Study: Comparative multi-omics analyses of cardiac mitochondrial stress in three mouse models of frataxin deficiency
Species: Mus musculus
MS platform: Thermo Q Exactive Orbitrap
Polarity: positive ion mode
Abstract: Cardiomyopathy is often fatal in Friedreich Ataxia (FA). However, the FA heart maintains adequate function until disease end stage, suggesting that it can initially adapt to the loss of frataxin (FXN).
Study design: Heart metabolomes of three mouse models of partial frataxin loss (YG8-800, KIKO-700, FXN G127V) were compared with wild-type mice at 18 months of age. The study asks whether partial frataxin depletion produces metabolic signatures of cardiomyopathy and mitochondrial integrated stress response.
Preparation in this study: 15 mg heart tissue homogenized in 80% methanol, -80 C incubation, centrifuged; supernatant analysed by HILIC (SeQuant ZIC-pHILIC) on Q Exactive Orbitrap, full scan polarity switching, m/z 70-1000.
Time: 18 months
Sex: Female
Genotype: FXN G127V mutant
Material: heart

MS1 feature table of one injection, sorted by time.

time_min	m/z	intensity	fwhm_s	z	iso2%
12.65	480.936	4.0e4	10	-	-
12.65	333.086	3.2e4	21	-	-
12.65	414.897	3.1e4	11	-	-
12.67	220.118	3.4e4	215	-	-
12.67	404.942	3.2e4	10	-	-
12.67	120.966	2.9e4	11	-	-
12.69	242.042	1.6e5	14	-	-
12.69	265.009	6.0e4	13	-	-
12.69	218.943	3.5e4	13	-	-
12.69	399.986	3.2e4	10	-	-
12.69	259.093	3.0e4	10	-	-
12.71	263.053	2.0e5	14	-	-
12.71	276.108	1.9e5	19	-	-
12.71	224.032	1.5e5	11	-	-
12.71	416.873	1.2e5	40	-	-
12.71	382.960	5.5e4	11	-	-
12.71	470.144	4.5e4	15	-	-
12.71	285.034	4.4e4	13	-	-
12.71	203.007	3.7e4	52	-	-
12.71	188.092	3.4e4	343	-	-
12.71	497.963	3.3e4	11	-	-
12.71	288.084	3.2e4	9	-	-
12.73	260.053	3.4e5	19	-	-
12.73	81.034	4.4e4	15	-	-
12.73	210.113	3.1e4	68	-	-
12.76	206.067	5.0e4	20	-	-
12.76	502.918	3.8e4	15	-	-
12.76	359.014	3.7e4	10	-	-
12.76	130.123	3.4e4	325	-	-
12.76	366.081	2.8e4	10	-	-
12.78	225.016	3.5e5	19	-	-
12.78	402.056	9.6e4	20	-	-
12.78	710.049	7.5e4	22	-	-
12.78	485.046	7.3e4	11	-	-
12.78	478.960	6.4e4	23	-	-
12.78	566.995	5.1e4	14	-	-
12.78	545.013	4.9e4	14	-	-
12.78	394.075	3.9e4	15	-	-
12.80	503.057	1.7e5	13	-	-
12.80	688.067	1.1e5	24	-	-
12.80	298.993	1.0e5	19	-	-
12.82	291.130	4.0e5	14	1	-
12.82	306.095	1.9e5	17	-	-
12.82	262.140	1.8e5	15	-	-
12.82	218.102	9.6e4	360	-	-
12.82	292.103	5.7e4	14	-	-
12.82	294.228	4.9e4	351	-	-
12.82	408.090	4.7e4	15	-	-
12.82	340.081	3.3e4	37	-	-
12.82	261.056	3.1e4	14	-	-
12.84	166.050	6.3e4	56	-	-
12.84	191.082	4.0e4	353	-	-
12.86	543.049	4.1e5	14	1	-
12.86	565.031	1.1e5	15	-	-
12.86	145.050	5.3e4	23	-	-
12.86	387.128	3.6e4	18	-	-
12.86	791.260	3.4e4	14	-	-
12.86	173.092	3.1e4	48	-	-
12.88	305.001	1.4e5	26	-	-
12.88	266.043	1.1e5	14	-	-
12.88	322.090	8.2e4	13	-	-
12.88	494.938	7.9e4	23	-	-
12.88	290.146	6.9e4	13	-	-
12.88	266.160	6.9e4	27	-	-
12.88	284.053	6.6e4	14	-	-
12.88	304.162	4.5e4	12	-	-
12.88	803.080	4.0e4	9	-	-
12.88	578.927	3.7e4	17	-	-
12.88	114.070	3.0e4	31	-	-
12.90	127.039	8.7e4	18	-	-
12.90	269.116	4.5e4	10	-	-
12.90	484.605	3.5e4	10	-	-
12.90	494.107	3.3e4	12	-	-
12.90	825.061	2.9e4	9	-	-
12.93	402.978	1.5e5	21	-	-
12.93	631.150	8.9e4	17	-	-
12.93	305.080	8.2e4	15	-	-
12.93	276.155	7.8e4	14	-	-
12.93	158.118	3.8e4	321	-	-
12.93	182.093	3.6e4	321	-	-
12.93	424.960	2.8e4	12	-	-
12.95	273.037	6.4e4	18	-	-
12.95	219.005	5.2e4	13	-	-
12.95	313.029	4.9e4	14	-	-
12.95	114.063	2.8e4	13	-	-
12.97	221.150	5.0e4	14	-	-
12.99	123.060	2.8e4	28	-	-
13.01	106.086	2.9e4	285	-	-
13.03	243.074	9.4e4	30	-	-
13.06	114.070	3.8e4	26	-	-
13.10	142.948	3.4e5	18	-	-
13.10	183.975	1.1e5	18	-	-
13.10	151.626	7.1e4	14	-	-
13.10	164.930	6.2e4	17	-	-
13.10	688.138	5.0e4	15	-	-
13.10	358.876	3.6e4	17	-	-
13.10	297.917	3.5e4	14	-	-
13.10	148.004	3.2e4	16	-	-
13.10	427.096	3.0e4	12	-	-
13.12	262.907	1.6e5	14	-	-
13.12	240.925	1.2e5	18	-	-
13.12	316.961	1.1e5	47	-	-
13.12	330.073	8.9e4	33	-	-
13.12	332.074	6.5e4	20	-	-
13.12	300.984	6.2e4	46	-	-
13.12	460.837	5.1e4	13	-	-
13.12	452.844	5.0e4	26	-	-
13.12	438.855	4.8e4	12	-	-
13.12	436.866	4.4e4	16	-	-
13.12	360.884	4.4e4	14	-	-
13.12	395.894	4.3e4	18	-	-
13.12	370.053	3.8e4	17	-	-
13.12	379.916	3.8e4	17	-	-
13.12	338.902	3.5e4	17	-	-
13.12	685.204	3.5e4	247	-	-
13.12	275.935	3.5e4	45	-	-
13.12	380.858	3.4e4	13	-	-
13.12	382.866	3.4e4	9	-	-
13.14	160.076	7.9e4	104	-	-
13.14	148.080	6.1e4	42	-	-
13.16	198.028	2.9e4	10	-	-
13.18	416.373	7.8e4	167	-	-
13.18	311.979	5.4e4	11	-	-
13.18	296.001	4.7e4	13	-	-
13.21	178.993	7.2e4	11	-	-
13.21	302.156	5.2e4	23	-	-
13.21	284.197	4.3e4	55	-	-
13.21	229.046	3.0e4	10	-	-
13.23	204.148	2.8e4	18	-	-
13.25	386.047	3.0e5	11	1	-
13.25	255.029	4.3e4	14	-	-
13.25	506.007	3.0e4	6	-	-
13.27	305.001	1.2e5	28	-	-
13.27	402.978	1.2e5	10	-	-
13.27	177.102	4.5e4	101	-	-
13.27	494.938	3.6e4	9	-	-
13.29	147.113	1.6e5	20	-	-
13.29	646.078	1.2e5	10	-	-
13.29	589.045	8.1e4	15	-	-
13.29	849.075	5.0e4	14	-	-
13.29	727.124	3.6e4	8	-	-
13.29	123.051	2.9e4	320	-	-
13.31	152.057	3.8e5	14	-	-
13.31	565.031	8.7e4	19	-	-
13.31	884.125	4.3e4	10	-	-
13.31	617.101	4.1e4	22	-	-
13.31	402.056	3.9e4	14	-	-
13.31	437.987	3.9e4	23	-	-
13.31	825.061	3.2e4	15	-	-
13.31	161.092	2.9e4	294	-	-
13.33	405.009	3.7e5	22	1	-
13.33	624.095	3.2e5	10	1	-
13.33	803.079	7.8e4	14	-	-
13.33	665.040	7.2e4	16	-	-
13.33	827.093	6.4e4	11	-	-
13.33	322.090	5.9e4	11	-	-
13.33	366.097	4.9e4	13	-	-
13.33	194.103	4.5e4	74	-	-
13.33	178.123	4.1e4	354	-	-
13.33	248.032	3.7e4	14	-	-
13.33	567.062	2.9e4	14	-	-
13.35	688.067	3.8e4	18	-	-
13.35	559.013	3.5e4	13	-	-
13.35	373.322	3.2e4	301	-	-
13.37	98.984	2.8e5	15	-	-
13.37	260.053	2.4e5	16	1	-
13.37	781.097	1.5e5	13	1	-
13.37	306.095	1.2e5	14	-	-
13.37	503.056	1.1e5	14	-	-
13.37	109.028	9.6e4	16	-	-
13.37	538.083	9.4e4	15	-	-
13.37	277.103	8.9e4	26	-	-
13.37	190.098	5.3e4	84	-	-
13.37	760.221	2.8e4	285	-	-
13.40	284.053	3.4e5	15	1	-
13.40	266.042	2.2e5	15	-	-
13.40	242.042	9.0e4	15	-	-
13.40	359.085	8.2e4	18	-	-
13.40	302.064	7.7e4	15	-	-
13.40	298.993	6.0e4	20	-	-
13.40	362.085	3.5e4	9	-	-
13.40	183.113	2.9e4	66	-	-
13.40	145.050	2.8e4	11	-	-
13.42	529.970	1.3e5	18	1	-
13.42	487.117	4.3e4	14	-	-
13.42	173.071	3.7e4	98	-	-
13.42	155.010	3.4e4	68	-	-
13.44	768.033	2.7e5	14	1	-
13.44	208.075	5.5e4	258	-	-
13.44	278.079	2.9e4	8	-	-
13.44	324.033	2.8e4	13	-	-
13.46	570.999	3.8e5	24	-	-
13.46	103.087	1.5e5	86	-	-
13.46	790.012	1.0e5	15	1	-
13.46	340.010	6.9e4	19	-	-
13.46	572.997	6.7e4	23	-	-
13.46	546.999	5.6e4	23	-	-
13.46	122.085	3.3e4	42	-	-
13.48	351.069	3.8e4	15	-	-
13.48	345.016	3.6e4	15	-	-
